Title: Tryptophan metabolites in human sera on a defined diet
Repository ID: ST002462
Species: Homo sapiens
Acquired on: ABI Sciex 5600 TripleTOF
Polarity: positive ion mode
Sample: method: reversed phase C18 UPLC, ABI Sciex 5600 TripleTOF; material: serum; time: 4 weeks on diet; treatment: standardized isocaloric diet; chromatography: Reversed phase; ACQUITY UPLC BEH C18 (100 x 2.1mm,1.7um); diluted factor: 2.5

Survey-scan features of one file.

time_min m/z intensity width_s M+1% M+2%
16.68 375.333 2.5e2 21 - -
16.68 352.257 2.5e2 14 - -
16.68 361.341 2.2e2 25 - -
16.68 394.349 2.2e2 14 - -
16.68 485.440 1.3e2 18 - -
16.68 303.337 1.3e2 23 - -
16.68 367.277 1.3e2 16 - -
16.68 327.240 1.2e2 14 - -
16.68 420.363 1.2e2 9 - -
16.68 283.205 1.1e2 18 - -
16.68 438.431 9.8e1 21 - -
16.68 240.260 8.4e1 14 - -
16.68 385.878 6.1e1 25 - -
16.71 487.417 8.7e2 21 33 47
16.71 474.523 8.1e2 21 39 -
16.71 214.203 8.0e2 9 - -
16.71 319.336 6.9e2 14 25 -
16.71 357.292 6.8e2 18 40 -
16.71 197.174 2.7e2 9 - -
16.71 482.464 2.0e2 14 - -
16.71 366.279 1.9e2 23 51 -
16.71 472.511 1.4e2 11 - -
16.71 371.145 7.8e1 34 - -
16.71 226.241 6.8e1 16 - -
16.75 421.404 2.8e2 14 - -
16.75 236.190 2.6e2 21 - -
16.75 475.438 2.2e2 18 - -
16.75 451.432 1.3e2 39 - -
16.75 436.448 1.2e2 11 - -
16.79 425.414 4.0e2 11 - -
16.79 465.411 3.9e2 21 - -
16.79 53.016 3.5e2 94 - -
16.79 54.035 1.5e2 37 - -
16.79 389.384 1.3e2 16 - -
16.79 338.818 6.4e1 14 - -
16.83 278.276 7.7e2 12 - -
16.83 343.303 2.4e2 21 - -
16.83 299.292 1.2e2 32 - -
16.83 344.306 1.1e2 12 - -
16.83 394.302 7.4e1 41 - -
16.83 317.303 6.8e1 14 - -
16.83 365.176 6.7e1 16 - -
16.87 165.143 7.2e2 9 - -
16.87 170.170 5.5e2 9 - -
16.87 199.153 5.3e2 9 - -
16.87 184.160 3.2e2 9 - -
16.87 153.143 3.1e2 9 - -
16.87 181.141 2.7e2 7 - -
16.87 135.129 1.8e2 12 - -
16.87 163.127 1.5e2 16 - -
16.91 281.278 8.2e2 30 29 -
16.91 419.359 5.9e2 23 - -
16.91 403.401 2.4e2 16 - -
16.91 259.215 1.9e2 16 - -
16.91 351.341 1.4e2 30 - -
16.91 434.350 9.7e1 16 - -
16.94 393.340 8.7e2 32 - -
16.94 463.395 2.0e2 23 - -
16.94 473.400 1.6e2 11 - -
16.94 450.418 1.3e2 25 - -
16.94 451.427 1.0e2 23 - -
16.94 427.301 9.5e1 28 - -
16.94 373.274 6.5e1 11 - -
16.98 207.195 1.8e2 16 - -
16.98 225.207 8.2e1 16 - -
16.98 383.361 6.2e1 16 - -
16.98 341.311 4.6e1 14 - -
17.02 350.333 4.2e2 21 54 -
17.02 400.820 3.5e2 16 - -
17.02 479.388 2.9e2 18 - -
17.02 262.280 2.8e2 16 - -
17.02 186.077 2.6e2 32 - -
17.02 359.337 2.5e2 14 - -
17.02 447.432 2.4e2 11 - -
17.02 313.179 2.3e2 18 - -
17.02 487.413 2.3e2 16 - -
17.02 235.192 2.0e2 9 - -
17.02 367.378 1.9e2 25 - -
17.02 416.833 1.8e2 30 - -
17.02 205.108 1.6e2 32 - -
17.02 445.413 1.6e2 18 - -
17.02 355.206 1.6e2 32 - -
17.02 355.828 1.5e2 34 - -
17.02 384.821 1.5e2 28 - -
17.02 295.259 1.5e2 9 - -
17.02 395.412 1.3e2 21 - -
17.02 332.153 1.0e2 18 - -
17.02 279.122 9.5e1 28 - -
17.02 425.368 8.8e1 16 - -
17.02 199.114 7.7e1 25 - -
17.02 235.229 5.8e1 14 - -
17.06 113.142 5.4e2 25 - -
17.06 124.098 4.7e2 34 - -
17.06 352.359 4.1e2 11 35 -
17.06 365.342 3.3e2 44 50 -
17.06 53.016 2.9e2 34 - -
17.06 374.347 2.4e2 16 - -
17.06 384.321 1.8e2 32 - -
17.06 167.086 1.7e2 28 - -
17.06 169.139 1.3e2 16 - -
